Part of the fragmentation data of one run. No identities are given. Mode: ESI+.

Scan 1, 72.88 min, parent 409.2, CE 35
289.1 862
307.2 47
314.5 48
332.5 87
349.4 54
351.3 62
372.4 103
379.2 96
380.4 67
382.2 62
385.8 73
390.4 999
391.3 522
392.2 87

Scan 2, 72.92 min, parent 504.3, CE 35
148.2 45
184.1 74
267.0 81
281.0 76
324.8 85
383.8 58
387.1 999
441.1 49
458.2 85
460.1 49
469.3 222
470.3 39
486.2 260
487.7 94

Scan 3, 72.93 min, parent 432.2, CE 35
241.4 13
242.3 20
259.1 16
260.2 21
263.0 30
265.2 13
266.9 39
281.0 74
334.4 17
369.2 91
387.0 999
413.5 34
414.2 77
415.2 17

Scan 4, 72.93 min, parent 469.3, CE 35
173.1 128
213.2 107
215.2 296
224.9 98
231.2 106
233.2 227
239.2 111
275.2 116
307.2 999
323.3 170
341.1 148
415.3 327
433.3 238
451.2 470

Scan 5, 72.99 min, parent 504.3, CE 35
185.2 118
258.2 113
325.2 711
345.1 190
369.0 115
387.1 999
430.8 199
437.4 104
441.2 122
468.6 189
469.3 899
476.6 117
486.3 345
487.1 184

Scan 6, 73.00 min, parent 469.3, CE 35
159.0 83
213.1 83
215.2 324
233.1 173
239.1 80
275.2 86
305.3 95
307.2 999
323.3 158
341.2 163
359.2 82
415.3 334
433.4 263
451.2 440

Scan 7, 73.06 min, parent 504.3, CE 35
184.2 153
233.1 65
285.3 141
307.1 200
325.2 393
332.4 92
338.6 70
387.2 175
391.6 70
417.8 166
431.3 50
469.3 999
486.4 646
487.2 127

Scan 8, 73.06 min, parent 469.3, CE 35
159.0 97
213.1 79
215.1 318
233.1 180
275.1 77
299.3 91
305.2 87
307.3 999
323.2 118
341.2 149
377.3 93
415.3 359
433.3 226
451.3 391

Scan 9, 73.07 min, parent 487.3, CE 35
177.0 137
229.2 159
233.3 121
325.1 134
333.3 233
342.2 112
389.4 89
396.9 94
401.9 166
443.3 451
444.3 318
445.9 98
469.2 999
470.0 281

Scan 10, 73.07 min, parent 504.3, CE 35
193.3 165
233.1 212
261.0 179
263.1 775
307.2 576
326.0 673
333.5 187
335.0 167
407.3 567
470.2 999
487.4 573
488.0 187
488.8 176
496.9 206

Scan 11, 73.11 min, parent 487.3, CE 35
230.6 75
233.3 92
299.3 129
311.3 166
316.7 124
326.2 90
373.4 74
391.3 122
429.7 87
433.4 144
441.4 101
443.4 314
451.0 121
469.3 999

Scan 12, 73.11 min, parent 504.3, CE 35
234.3 41
263.2 999
308.1 42
326.1 137
333.3 77
407.5 160
416.3 53
417.1 39
425.2 73
460.1 46
470.3 288
486.7 76
487.6 189
495.8 48

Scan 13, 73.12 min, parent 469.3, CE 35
173.1 145
215.1 313
216.1 200
233.1 203
307.2 928
308.2 999
323.2 146
324.3 162
415.3 182
416.2 325
433.2 155
434.3 311
451.3 310
452.3 435

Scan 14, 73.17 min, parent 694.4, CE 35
243.3 182
261.1 251
335.3 128
353.3 999
451.1 25
479.5 27
497.3 165
514.6 473
596.4 84
659.2 129
663.4 48
675.4 85
676.2 81
676.8 226

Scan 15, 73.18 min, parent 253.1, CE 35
128.9 109
130.0 143
150.9 999
152.0 994
152.9 89
179.9 75
185.1 65
198.0 134
205.9 62
226.2 153
236.1 94
238.2 78
239.0 375
253.0 212

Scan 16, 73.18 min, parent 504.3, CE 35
184.1 103
263.2 999
307.1 91
326.2 191
390.1 149
407.5 158
425.3 323
431.4 119
463.3 86
469.7 297
470.3 429
473.1 150
473.9 117
487.5 576

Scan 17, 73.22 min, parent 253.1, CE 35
128.9 94
130.0 112
150.9 999
151.9 805
152.9 73
167.0 52
168.1 79
168.9 40
185.0 44
198.1 55
226.0 183
236.1 90
239.0 330
253.1 353

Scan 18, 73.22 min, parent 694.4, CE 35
243.2 149
261.1 220
263.1 26
335.3 132
353.2 999
497.2 195
513.8 86
514.5 81
515.1 151
596.5 31
658.8 64
659.4 92
675.8 29
676.7 325

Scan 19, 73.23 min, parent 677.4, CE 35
333.0 292
337.2 274
461.6 179
465.4 213
498.5 232
514.3 410
515.3 182
525.7 188
579.2 235
623.2 197
632.6 187
640.7 401
658.4 549
659.3 999

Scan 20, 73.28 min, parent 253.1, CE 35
128.8 134
129.9 251
141.9 44
150.9 982
151.9 999
168.0 46
170.0 55
180.0 147
186.0 110
225.0 50
226.1 113
238.0 90
239.1 226
253.0 125

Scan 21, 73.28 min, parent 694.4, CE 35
243.2 90
261.2 190
324.8 20
335.2 110
353.2 999
461.2 17
497.3 180
514.7 376
659.3 103
663.0 17
663.6 22
675.0 17
676.1 118
676.8 140

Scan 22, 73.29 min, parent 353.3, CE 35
135.0 27
149.1 44
159.1 31
163.1 61
173.1 38
177.1 36
187.2 32
243.2 386
245.2 37
261.2 999
263.2 66
279.2 76
317.3 33
335.3 266

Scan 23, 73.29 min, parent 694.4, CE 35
353.5 413
441.1 315
451.2 339
514.7 251
515.9 579
532.5 247
596.5 359
631.5 245
634.1 253
660.0 309
663.3 697
676.3 999
677.0 424
677.6 619

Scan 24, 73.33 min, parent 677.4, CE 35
355.3 404
445.2 450
466.6 391
513.1 419
514.6 799
543.3 486
547.3 604
578.9 539
579.5 402
590.8 999
603.2 479
617.2 605
658.3 618
659.4 707

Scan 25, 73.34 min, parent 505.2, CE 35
184.0 359
184.9 104
253.2 44
279.4 35
311.4 52
357.1 49
368.0 53
399.5 40
407.4 127
447.3 50
475.9 72
486.3 475
487.4 999
493.1 45

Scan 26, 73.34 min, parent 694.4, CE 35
336.3 301
353.4 999
354.3 750
440.7 363
457.4 260
498.3 261
523.4 260
597.4 591
607.3 299
660.5 656
663.4 356
676.7 984
677.4 390
687.2 286

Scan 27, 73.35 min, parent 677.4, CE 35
344.5 231
462.4 235
470.1 274
507.5 384
515.2 289
516.1 534
517.8 236
530.2 245
575.2 247
580.3 609
594.1 516
632.5 392
660.4 999
663.7 253

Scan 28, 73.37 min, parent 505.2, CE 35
184.0 390
185.0 46
227.2 26
253.2 86
311.4 39
317.1 42
333.2 34
373.0 46
391.2 25
407.5 156
417.2 24
471.1 46
486.8 415
487.4 999

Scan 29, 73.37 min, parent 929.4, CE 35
377.1 400
539.8 355
677.0 398
696.5 662
749.8 445
755.3 446
766.3 543
767.5 609
813.5 626
831.4 999
867.5 616
893.0 602
910.8 647
911.4 688

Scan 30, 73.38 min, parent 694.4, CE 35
353.5 999
354.4 759
358.5 398
406.2 283
498.6 460
506.6 313
516.0 350
597.1 778
614.4 314
660.4 580
663.4 458
676.5 422
677.4 999
678.2 454

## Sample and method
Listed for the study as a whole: Daucus carota, Capsicum annuum, Malus pumila, Brassica oleracea var. italica
MS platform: LTQ-FT (Thermo Fisher Scientific)
Sample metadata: organism: Brassica oleracea var. italica; tissue: stalk and floret; isolate: KDRI2022_SE62_KP002
Study: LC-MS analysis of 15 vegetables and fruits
